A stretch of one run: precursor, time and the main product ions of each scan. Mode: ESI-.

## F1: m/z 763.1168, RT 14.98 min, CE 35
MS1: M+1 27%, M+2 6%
571.9305 <999>
497.0251 <498>
746.3706 <265>
728.0624 <242>
665.8540 <132>
490.1529 <129>

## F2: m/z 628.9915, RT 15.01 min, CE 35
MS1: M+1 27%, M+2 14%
437.0554 <999>
332.8558 <128>
522.1396 <104>
289.0113 <90>
610.8053 <60>
585.0770 <48>
467.0123 <47>
435.8810 <43>
514.2418 <41>
402.9865 <37>
481.3180 <31>
395.3370 <29>
493.3083 <23>
541.0605 <20>

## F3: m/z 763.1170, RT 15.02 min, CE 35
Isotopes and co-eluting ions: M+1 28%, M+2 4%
625.1669 <999>
583.9612 <814>
660.7387 <363>
317.8997 <241>
535.0486 <175>

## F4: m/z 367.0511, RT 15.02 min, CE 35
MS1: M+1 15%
349.0050 <999>
262.7794 <257>
323.8570 <105>
307.1882 <74>
190.8487 <62>
321.1884 <55>
206.1696 <50>
132.9553 <50>
357.4030 <45>
235.0859 <43>
337.1884 <38>
331.3051 <31>

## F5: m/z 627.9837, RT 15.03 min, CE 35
435.8707 <999>
286.1757 <812>
582.0739 <708>
591.2137 <470>

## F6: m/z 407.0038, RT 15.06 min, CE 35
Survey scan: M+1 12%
303.0620 <999>
389.1396 <699>
232.9781 <267>
275.0937 <127>
285.1009 <34>
198.9714 <30>
191.0817 <24>
192.0945 <21>
371.1465 <21>
347.0669 <19>
345.1511 <10>

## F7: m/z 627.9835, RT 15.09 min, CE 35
436.0377 <999>
584.0286 <701>
610.3649 <587>
547.9848 <216>

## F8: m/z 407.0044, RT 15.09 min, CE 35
303.0382 <999>
389.0917 <730>
233.0640 <262>
274.9937 <112>
285.0484 <43>
198.9634 <35>
371.0458 <19>
346.8486 <13>
191.1176 <13>
242.9894 <11>

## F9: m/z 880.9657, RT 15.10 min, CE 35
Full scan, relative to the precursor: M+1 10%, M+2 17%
689.2336 <999>
688.3565 <651>
783.5651 <176>
542.4460 <72>
502.7980 <71>
792.7495 <49>

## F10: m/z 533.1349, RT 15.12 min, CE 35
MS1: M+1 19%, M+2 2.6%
191.0224 <999>
249.1703 <837>
341.1860 <769>
471.9987 <733>
489.2971 <531>

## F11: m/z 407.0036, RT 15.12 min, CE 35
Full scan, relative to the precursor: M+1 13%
303.1056 <999>
389.1349 <758>
232.9850 <246>
275.0522 <98>
285.0378 <42>
198.9931 <27>
371.1343 <21>
346.9215 <21>
191.0976 <19>
242.9336 <14>
345.1505 <11>

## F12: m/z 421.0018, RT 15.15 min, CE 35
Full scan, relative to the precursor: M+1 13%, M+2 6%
190.9699 <999>
172.9357 <13>

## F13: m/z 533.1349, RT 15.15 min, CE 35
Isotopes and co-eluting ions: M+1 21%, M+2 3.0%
516.0472 <999>
400.4296 <687>
407.0447 <485>
515.4047 <212>

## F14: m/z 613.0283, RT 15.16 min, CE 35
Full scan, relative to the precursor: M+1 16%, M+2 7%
422.1416 <999>
420.9947 <966>
318.0442 <95>
404.0424 <46>
596.0323 <24>
552.9697 <16>
273.0667 <14>
570.0578 <14>
510.3391 <11>
484.3665 <11>

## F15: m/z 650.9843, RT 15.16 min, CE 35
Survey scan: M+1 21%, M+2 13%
460.0967 <999>
459.1133 <679>
416.0529 <35>
440.9612 <20>

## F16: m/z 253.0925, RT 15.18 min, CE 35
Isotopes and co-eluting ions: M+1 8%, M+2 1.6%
207.0255 <999>
164.7955 <12>

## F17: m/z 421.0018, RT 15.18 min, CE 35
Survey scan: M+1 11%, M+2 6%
191.0007 <999>
172.8823 <16>

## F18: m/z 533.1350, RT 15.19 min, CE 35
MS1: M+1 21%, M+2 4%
445.5142 <999>
434.8805 <338>
235.1936 <259>
411.1365 <219>
231.2270 <139>

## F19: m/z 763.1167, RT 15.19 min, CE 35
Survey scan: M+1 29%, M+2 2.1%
571.2485 <999>
513.3411 <493>
744.4579 <113>

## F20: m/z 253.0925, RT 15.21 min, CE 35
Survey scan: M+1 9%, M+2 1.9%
207.1517 <999>

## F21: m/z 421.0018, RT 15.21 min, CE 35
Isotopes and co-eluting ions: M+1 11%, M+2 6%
191.0559 <999>
172.9536 <15>

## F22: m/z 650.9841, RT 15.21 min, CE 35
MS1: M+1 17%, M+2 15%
459.0706 <999>
190.9928 <13>

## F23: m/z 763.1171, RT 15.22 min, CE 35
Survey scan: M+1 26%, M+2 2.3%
745.3106 <999>
421.0314 <578>
385.0264 <291>
571.3694 <225>
591.3639 <51>

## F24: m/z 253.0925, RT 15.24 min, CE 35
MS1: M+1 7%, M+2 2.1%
207.1355 <999>
234.9472 <36>

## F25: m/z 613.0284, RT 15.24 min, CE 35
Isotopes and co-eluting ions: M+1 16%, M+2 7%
421.0538 <999>
402.9625 <45>
317.1322 <17>
594.9984 <14>
496.9189 <12>
272.9512 <11>
196.9859 <11>

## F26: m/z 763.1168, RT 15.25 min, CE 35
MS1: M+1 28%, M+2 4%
403.1568 <999>
421.1390 <379>
675.3431 <290>
482.0547 <204>
665.3448 <123>

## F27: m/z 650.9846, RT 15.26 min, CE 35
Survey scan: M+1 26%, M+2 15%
459.1065 <999>
191.1442 <13>

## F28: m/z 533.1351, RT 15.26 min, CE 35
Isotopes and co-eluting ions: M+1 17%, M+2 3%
436.0211 <999>
342.0125 <157>
318.2609 <54>
191.1718 <52>
516.0152 <52>
192.1343 <49>
418.0211 <41>
446.0133 <26>
206.7870 <20>
297.9554 <17>
303.8889 <15>

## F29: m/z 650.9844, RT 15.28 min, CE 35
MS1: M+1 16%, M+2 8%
459.0074 <999>

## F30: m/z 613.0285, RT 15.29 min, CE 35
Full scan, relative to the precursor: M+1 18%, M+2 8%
421.0999 <999>
402.8112 <48>
317.0317 <31>
359.1642 <28>

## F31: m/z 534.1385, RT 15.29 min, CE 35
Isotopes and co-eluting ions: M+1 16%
436.0319 <999>
342.0800 <125>
415.0097 <106>
344.4053 <52>
515.8387 <27>
516.9944 <25>
341.0300 <20>

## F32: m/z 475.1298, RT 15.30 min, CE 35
457.0215 <999>
413.0287 <259>
370.9596 <151>
341.1958 <124>
431.0819 <82>
394.8982 <80>
439.0359 <42>
327.1077 <25>
325.1126 <19>
366.8417 <18>
296.2424 <17>
295.1667 <15>
132.9955 <13>
191.2279 <11>

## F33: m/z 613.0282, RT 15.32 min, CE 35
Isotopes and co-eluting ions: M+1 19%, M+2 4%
421.1247 <999>
403.0568 <37>
306.1353 <15>

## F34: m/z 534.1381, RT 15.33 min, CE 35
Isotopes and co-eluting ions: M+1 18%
435.8881 <999>
341.8820 <337>
469.9887 <131>
454.9315 <86>
392.3165 <75>
516.3881 <68>
192.0634 <65>
191.0584 <51>
374.2430 <48>
449.1238 <46>
505.8668 <32>
515.3824 <30>
303.8447 <30>
490.8357 <25>

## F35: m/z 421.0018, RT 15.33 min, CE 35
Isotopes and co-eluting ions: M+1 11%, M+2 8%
190.9622 <999>
192.0238 <844>
299.9734 <20>
404.3778 <13>
318.0231 <13>
172.9081 <11>
317.0417 <10>

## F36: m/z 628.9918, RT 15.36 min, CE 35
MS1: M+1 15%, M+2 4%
437.0374 <999>
584.3464 <237>
229.0386 <188>
181.2159 <138>
610.4553 <98>
543.0193 <50>
374.7672 <46>
568.3193 <37>
403.3034 <37>

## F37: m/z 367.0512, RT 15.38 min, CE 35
349.1056 <999>
235.1115 <430>
323.2110 <330>
174.8795 <74>
305.0306 <71>
295.1401 <68>
266.1039 <28>

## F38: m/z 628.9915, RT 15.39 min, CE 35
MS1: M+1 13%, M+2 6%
437.0190 <999>
419.0070 <138>
540.4694 <112>
586.6199 <74>
611.0869 <70>
332.7808 <70>
495.1641 <69>
482.0974 <57>
315.2202 <54>
493.1819 <41>
376.9497 <16>

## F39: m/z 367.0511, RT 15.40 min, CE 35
349.0527 <999>
263.0276 <450>
322.9564 <423>
195.0392 <344>
237.2004 <306>
235.1191 <243>
155.1579 <208>
193.1301 <168>
209.0221 <162>
191.1556 <150>
320.9321 <119>
157.0627 <112>
233.1441 <81>

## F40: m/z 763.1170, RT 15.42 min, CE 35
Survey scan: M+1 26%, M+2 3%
629.8014 <999>
571.8780 <821>
491.7230 <750>
422.3696 <687>
666.4656 <469>

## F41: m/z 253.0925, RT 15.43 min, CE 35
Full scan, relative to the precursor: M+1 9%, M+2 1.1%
208.0096 <999>
236.0984 <304>
179.9809 <187>

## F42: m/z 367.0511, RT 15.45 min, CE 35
349.0933 <999>
277.0173 <86>
349.9553 <84>
194.2086 <82>
191.1082 <78>
269.0475 <77>
306.8394 <74>
322.9103 <74>
305.2552 <71>
295.3101 <68>
161.1903 <37>
171.1855 <32>

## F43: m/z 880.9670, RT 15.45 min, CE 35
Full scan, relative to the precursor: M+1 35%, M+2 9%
688.7510 <999>
608.2678 <235>
744.9055 <82>
863.1082 <67>
783.0345 <55>
636.9345 <36>

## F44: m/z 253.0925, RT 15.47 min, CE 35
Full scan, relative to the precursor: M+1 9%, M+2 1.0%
208.1053 <999>
209.7929 <301>
235.6550 <236>

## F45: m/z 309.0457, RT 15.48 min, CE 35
132.9903 <999>
174.9785 <147>
291.0703 <138>
114.9345 <42>
263.0823 <17>

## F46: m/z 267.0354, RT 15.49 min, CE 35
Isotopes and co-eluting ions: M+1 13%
132.9284 <999>
221.0027 <506>
206.9568 <166>
195.1750 <131>
160.9744 <65>
191.0076 <62>
239.0797 <54>
112.9371 <39>
131.0646 <37>
237.1043 <32>
135.0257 <31>
252.2281 <30>
223.0140 <29>
205.1359 <26>

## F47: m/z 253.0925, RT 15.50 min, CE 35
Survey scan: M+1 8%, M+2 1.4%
207.8706 <999>
166.0740 <960>
235.8372 <858>
166.9512 <692>
226.0172 <238>

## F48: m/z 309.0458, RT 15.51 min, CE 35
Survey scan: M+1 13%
132.9903 <999>
290.9764 <138>
174.9290 <111>
114.9458 <58>
262.9793 <23>
100.8998 <15>
281.1177 <10>

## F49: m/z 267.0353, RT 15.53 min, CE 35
133.0209 <999>
220.9184 <519>
237.1542 <137>
86.8691 <87>
223.0184 <79>
179.0187 <76>
190.9579 <70>
160.9818 <52>
196.2027 <51>
174.8844 <33>
114.8553 <31>
102.0968 <27>
239.2166 <25>
117.0855 <22>

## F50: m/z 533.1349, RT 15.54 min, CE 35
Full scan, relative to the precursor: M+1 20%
191.0364 <999>
514.7488 <142>
435.2852 <122>
399.2138 <122>
498.5182 <93>
486.7532 <50>
341.2063 <42>
371.1947 <27>
488.8829 <20>

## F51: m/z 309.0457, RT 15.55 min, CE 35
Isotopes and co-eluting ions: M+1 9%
133.0264 <999>
175.0236 <159>
291.1276 <136>
115.0042 <58>
265.1372 <13>
210.9875 <12>
192.9724 <11>

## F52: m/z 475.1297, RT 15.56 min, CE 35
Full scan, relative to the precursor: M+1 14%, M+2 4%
457.9807 <999>
414.1296 <320>
389.2273 <285>
341.9319 <239>
360.9566 <129>
457.0044 <118>
314.3043 <114>
334.9596 <108>
431.8730 <105>
340.7565 <88>
370.8689 <80>
372.0392 <54>
323.7696 <54>
387.9618 <49>

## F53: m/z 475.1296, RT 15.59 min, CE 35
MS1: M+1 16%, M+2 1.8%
458.0061 <999>
389.1695 <538>
431.9812 <360>
413.9614 <282>
377.9454 <191>
430.4175 <137>
429.3382 <111>
342.0757 <107>
369.1706 <105>
133.9826 <81>
191.0256 <78>
253.9574 <78>
343.0309 <72>
368.0604 <61>

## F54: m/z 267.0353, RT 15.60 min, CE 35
132.9298 <999>
221.1469 <432>
191.0376 <187>
160.9007 <134>
207.0107 <59>
175.0192 <57>
249.0798 <55>
87.0579 <50>
131.0702 <50>
146.9531 <29>
215.0875 <28>
180.2073 <28>
100.9313 <23>
179.1688 <21>

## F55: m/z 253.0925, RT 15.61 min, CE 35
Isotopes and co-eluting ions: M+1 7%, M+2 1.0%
207.1024 <999>

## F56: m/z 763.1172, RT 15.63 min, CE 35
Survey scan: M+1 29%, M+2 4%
421.1461 <999>
590.8399 <605>
403.0023 <599>
629.2408 <427>
420.1545 <389>
719.1096 <243>
555.0107 <182>
591.7206 <135>
272.8141 <131>
279.1412 <83>
716.8452 <78>
727.3260 <72>
690.1675 <44>

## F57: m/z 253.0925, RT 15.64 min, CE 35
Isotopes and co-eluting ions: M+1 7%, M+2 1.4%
207.0456 <999>

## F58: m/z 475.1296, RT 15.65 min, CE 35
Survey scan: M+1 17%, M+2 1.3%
456.9483 <999>
132.9970 <404>
413.0117 <282>
370.9901 <171>
341.0585 <158>
385.1772 <139>
430.9317 <101>
191.0094 <49>
355.2110 <47>
360.8913 <34>
312.8739 <33>
324.9194 <27>
326.8510 <24>
339.0637 <22>

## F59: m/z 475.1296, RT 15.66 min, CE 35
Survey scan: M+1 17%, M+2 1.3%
458.0637 <999>
378.0442 <288>
342.1191 <240>
389.0551 <204>
367.8447 <176>
414.1275 <162>
281.9278 <99>
384.9089 <95>
431.9359 <84>
371.8997 <72>
358.3587 <54>
371.2877 <51>
370.0173 <49>
344.0510 <42>

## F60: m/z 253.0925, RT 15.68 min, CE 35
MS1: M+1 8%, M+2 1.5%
207.1155 <999>
166.8716 <11>

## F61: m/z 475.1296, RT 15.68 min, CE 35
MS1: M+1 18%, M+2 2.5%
456.9110 <999>
413.0485 <332>
132.9168 <279>
370.9009 <128>
385.0640 <127>
431.0277 <121>
411.2580 <63>
438.8775 <42>
305.8939 <30>
427.0193 <29>
295.3011 <29>
342.2415 <25>
350.8681 <23>
367.7886 <22>

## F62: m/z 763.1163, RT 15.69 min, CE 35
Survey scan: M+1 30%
421.1155 <999>
628.7984 <389>
591.4549 <204>
420.0347 <185>
744.3210 <162>
254.8670 <135>
402.7606 <82>
623.0740 <37>

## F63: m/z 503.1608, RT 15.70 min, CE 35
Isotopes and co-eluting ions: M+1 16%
369.0206 <999>
327.0353 <788>
405.0119 <501>
484.8690 <292>
398.9640 <205>
397.0056 <147>
358.9664 <131>
330.9514 <130>
328.9974 <117>
207.0542 <117>
342.2902 <115>
383.0369 <113>
357.2245 <100>
366.8069 <96>

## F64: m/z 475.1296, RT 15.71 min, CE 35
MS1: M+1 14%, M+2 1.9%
457.1790 <999>
133.0161 <739>
341.0750 <578>
370.8345 <389>
432.2947 <352>
385.2040 <272>
412.8791 <225>
368.8367 <120>
431.0286 <91>
359.8218 <89>
359.1199 <65>
202.8372 <54>
328.9460 <48>
190.9960 <47>

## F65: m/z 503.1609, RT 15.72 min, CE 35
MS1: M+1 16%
369.0885 <999>
485.1833 <427>
327.2251 <398>
405.1031 <264>
341.1920 <142>
342.2159 <115>
459.1783 <110>
161.1122 <85>
422.5110 <79>
310.9716 <78>
440.9174 <77>
328.9775 <67>
269.1025 <62>
220.9381 <61>

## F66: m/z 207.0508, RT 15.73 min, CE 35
160.9790 <999>
133.0128 <69>
100.9561 <63>
117.0311 <46>
112.8652 <43>
162.9411 <25>
98.9724 <15>
97.1078 <12>
142.9963 <12>
129.0408 <12>

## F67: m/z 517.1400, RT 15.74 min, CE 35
382.9149 <999>
401.1572 <383>
313.0184 <301>
157.0918 <266>
325.1930 <259>
343.3322 <250>
457.4141 <233>
387.1494 <121>
287.1413 <90>
278.7478 <59>

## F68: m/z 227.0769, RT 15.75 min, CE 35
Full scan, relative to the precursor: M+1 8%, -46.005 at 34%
181.0194 <999>

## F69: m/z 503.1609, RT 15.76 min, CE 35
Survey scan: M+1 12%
327.1419 <999>
369.1345 <759>
341.3886 <307>
405.1645 <250>
191.0844 <231>
371.1074 <171>
414.8428 <145>
331.1688 <139>
302.3603 <136>
456.4590 <132>
311.2590 <89>
467.4386 <80>
387.1999 <77>
359.3797 <68>

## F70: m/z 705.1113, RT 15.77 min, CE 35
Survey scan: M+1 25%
363.0601 <999>
513.0385 <429>
571.0430 <165>
615.1091 <148>
501.1146 <81>
685.8632 <66>
686.7296 <59>
528.6306 <56>
643.1778 <51>
259.0883 <35>
607.4482 <21>
421.0581 <20>
687.3665 <20>
320.8224 <15>

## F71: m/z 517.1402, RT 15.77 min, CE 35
400.9919 <999>
306.9409 <554>
473.1617 <507>
426.7488 <482>
369.0170 <448>
380.9698 <381>
383.1877 <350>
191.1603 <298>
345.1654 <261>
313.3654 <218>
156.9849 <213>
174.9416 <134>
430.0789 <108>
172.8772 <94>

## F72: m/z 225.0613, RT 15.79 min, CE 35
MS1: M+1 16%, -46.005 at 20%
181.0659 <999>
209.1039 <11>

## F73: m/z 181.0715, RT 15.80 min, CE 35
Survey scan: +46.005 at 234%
163.0738 <999>
101.0296 <423>
118.9204 <354>
88.8710 <255>
148.9233 <135>
130.9825 <134>
142.9422 <107>
112.9270 <95>
160.9822 <93>
70.9206 <51>
114.9882 <37>
58.9657 <36>
72.9255 <24>
86.9219 <17>

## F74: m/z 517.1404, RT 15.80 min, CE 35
191.1371 <999>
498.7891 <989>
337.2496 <877>
382.8032 <442>
175.0690 <441>
343.1153 <420>
345.0477 <361>
162.8273 <228>
426.9085 <227>
287.1387 <201>
472.7890 <83>

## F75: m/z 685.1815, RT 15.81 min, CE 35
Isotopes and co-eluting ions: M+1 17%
667.2576 <999>
343.0487 <494>
625.2468 <196>
581.3050 <184>
521.2573 <171>
539.0620 <74>
321.1872 <72>
303.1312 <66>
344.9928 <46>
363.0898 <39>
479.3601 <22>
259.1199 <16>
284.9791 <12>

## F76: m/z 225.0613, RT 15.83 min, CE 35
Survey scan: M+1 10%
181.0760 <999>

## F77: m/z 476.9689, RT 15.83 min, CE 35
305.0496 <999>
342.9921 <411>
458.9898 <28>
458.0550 <25>
341.7061 <21>
133.9925 <18>
373.1100 <15>
389.0502 <12>
133.1077 <11>
359.8890 <10>

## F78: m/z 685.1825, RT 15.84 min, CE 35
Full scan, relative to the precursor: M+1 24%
667.2173 <999>
343.0281 <378>
581.3128 <159>
521.1452 <155>
625.1588 <119>
539.0987 <89>
303.0592 <75>
363.1526 <71>
321.1077 <69>
345.0205 <32>
238.8881 <14>
550.2220 <13>

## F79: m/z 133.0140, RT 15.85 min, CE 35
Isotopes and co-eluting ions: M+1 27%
114.8984 <999>
86.8353 <29>
70.9809 <29>

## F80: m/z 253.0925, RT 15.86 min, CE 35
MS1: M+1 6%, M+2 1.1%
208.0213 <999>
210.0479 <979>
207.3821 <366>

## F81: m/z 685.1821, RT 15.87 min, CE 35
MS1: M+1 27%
667.2115 <999>
342.9248 <509>
521.2490 <228>
581.3001 <217>
625.2354 <189>
539.0184 <101>
321.1282 <67>
345.1825 <64>
303.1473 <52>
479.2372 <26>
363.1713 <21>
217.1497 <20>
437.1281 <17>
497.4172 <15>

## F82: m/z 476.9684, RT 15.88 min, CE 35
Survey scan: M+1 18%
305.0505 <999>
343.0284 <515>
433.1025 <20>
386.9723 <19>
190.9716 <17>
373.1062 <15>
459.2055 <11>

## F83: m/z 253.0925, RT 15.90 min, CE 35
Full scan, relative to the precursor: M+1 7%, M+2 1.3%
208.1369 <999>
207.0813 <714>
209.9529 <335>
80.9051 <223>
134.1376 <78>
193.9862 <48>

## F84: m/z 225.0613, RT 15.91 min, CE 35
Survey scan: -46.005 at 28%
178.9555 <999>

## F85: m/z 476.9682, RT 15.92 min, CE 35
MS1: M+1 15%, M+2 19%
305.0201 <999>
343.1035 <268>
411.2379 <35>
191.0496 <20>

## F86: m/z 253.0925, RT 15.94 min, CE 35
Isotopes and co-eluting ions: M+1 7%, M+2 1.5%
208.0289 <999>
207.1296 <263>
210.0517 <203>
132.9279 <153>
133.8507 <63>

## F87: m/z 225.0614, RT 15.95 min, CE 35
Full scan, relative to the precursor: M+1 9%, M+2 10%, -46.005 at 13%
178.9925 <999>
180.9213 <18>
163.0553 <17>

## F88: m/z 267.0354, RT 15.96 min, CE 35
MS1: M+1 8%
133.0333 <999>
220.9351 <525>
207.1626 <53>
195.1565 <53>
179.1144 <51>
190.9139 <35>
163.0900 <33>
125.1067 <31>
160.9175 <31>
177.0625 <29>
223.2774 <27>
174.8291 <21>
158.9069 <17>
88.9770 <15>

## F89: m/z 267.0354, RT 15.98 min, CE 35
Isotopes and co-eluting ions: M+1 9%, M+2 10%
133.0150 <999>
220.9361 <370>
161.0003 <113>
222.9646 <77>
206.9607 <50>
86.8749 <35>
190.9293 <35>
179.0456 <32>
249.0500 <29>
148.9683 <25>
195.1176 <22>
175.1600 <21>
176.8447 <21>
112.9458 <19>

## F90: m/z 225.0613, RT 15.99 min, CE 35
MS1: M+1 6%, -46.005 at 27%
178.9996 <999>
88.8607 <18>
182.9732 <13>
162.9259 <10>

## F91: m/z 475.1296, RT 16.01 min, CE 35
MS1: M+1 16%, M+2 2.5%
389.2849 <999>
457.9950 <776>
431.1954 <672>
342.1228 <392>
272.1158 <310>
430.0146 <299>
413.9664 <285>
342.9713 <223>
444.7960 <205>
359.0783 <140>

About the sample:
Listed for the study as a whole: Petroselinum crispum, blank sample
Mass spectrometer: LTQ-FT (Thermo Fisher Scientific)
Run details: cultivar: Paramount; organism: Petroselinum crispum; treatment: cultivation shelf grown
Title: LC-MS analysis of parsley
